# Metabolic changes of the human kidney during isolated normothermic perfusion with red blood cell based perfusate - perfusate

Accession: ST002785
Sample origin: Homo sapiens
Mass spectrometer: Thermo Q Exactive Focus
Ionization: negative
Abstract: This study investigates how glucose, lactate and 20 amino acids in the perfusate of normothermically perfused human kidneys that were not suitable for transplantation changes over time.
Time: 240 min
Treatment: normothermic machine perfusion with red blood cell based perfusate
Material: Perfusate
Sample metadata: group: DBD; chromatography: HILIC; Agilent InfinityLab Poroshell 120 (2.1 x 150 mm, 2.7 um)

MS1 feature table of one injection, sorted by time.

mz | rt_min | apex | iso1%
120.035 | 1.94 | 1.0e5 | -
404.014 | 1.94 | 8.6e4 | -
239.129 | 1.94 | 7.4e4 | -
207.012 | 1.94 | 6.2e4 | -
340.202 | 1.94 | 5.7e4 | -
278.073 | 1.94 | 4.1e4 | -
217.034 | 1.94 | 4.0e4 | -
199.057 | 1.94 | 3.1e4 | -
100.933 | 1.94 | 2.3e5 | -
122.976 | 1.94 | 6.7e4 | -
176.983 | 1.94 | 6.5e4 | -
99.962 | 1.94 | 5.4e4 | -
152.939 | 1.94 | 4.9e4 | -
223.020 | 1.94 | 3.4e4 | -
199.064 | 1.95 | 6.9e4 | -
294.184 | 1.95 | 4.3e4 | -
158.049 | 1.96 | 2.2e5 | -
222.080 | 1.96 | 2.1e5 | -
213.964 | 1.96 | 1.5e5 | -
236.096 | 1.96 | 1.4e5 | -
118.969 | 1.96 | 9.6e4 | -
260.023 | 1.96 | 9.1e4 | -
160.046 | 1.96 | 8.1e4 | -
151.043 | 1.96 | 7.6e4 | -
180.033 | 1.96 | 6.6e4 | -
99.926 | 1.96 | 5.6e4 | -
185.049 | 1.96 | 5.2e4 | -
249.099 | 1.96 | 4.2e4 | -
136.028 | 1.96 | 2.9e4 | -
265.148 | 1.96 | 2.5e5 | -
224.077 | 1.96 | 8.1e4 | -
337.311 | 1.96 | 3.8e4 | -
89.015 | 1.97 | 2.9e5 | -
297.153 | 1.97 | 1.7e5 | -
110.976 | 1.97 | 7.3e4 | -
194.049 | 1.97 | 5.0e4 | -
162.893 | 1.97 | 4.9e4 | -
192.034 | 1.97 | 4.2e4 | -
173.990 | 1.97 | 3.8e4 | -
205.160 | 1.97 | 1.4e5 | -
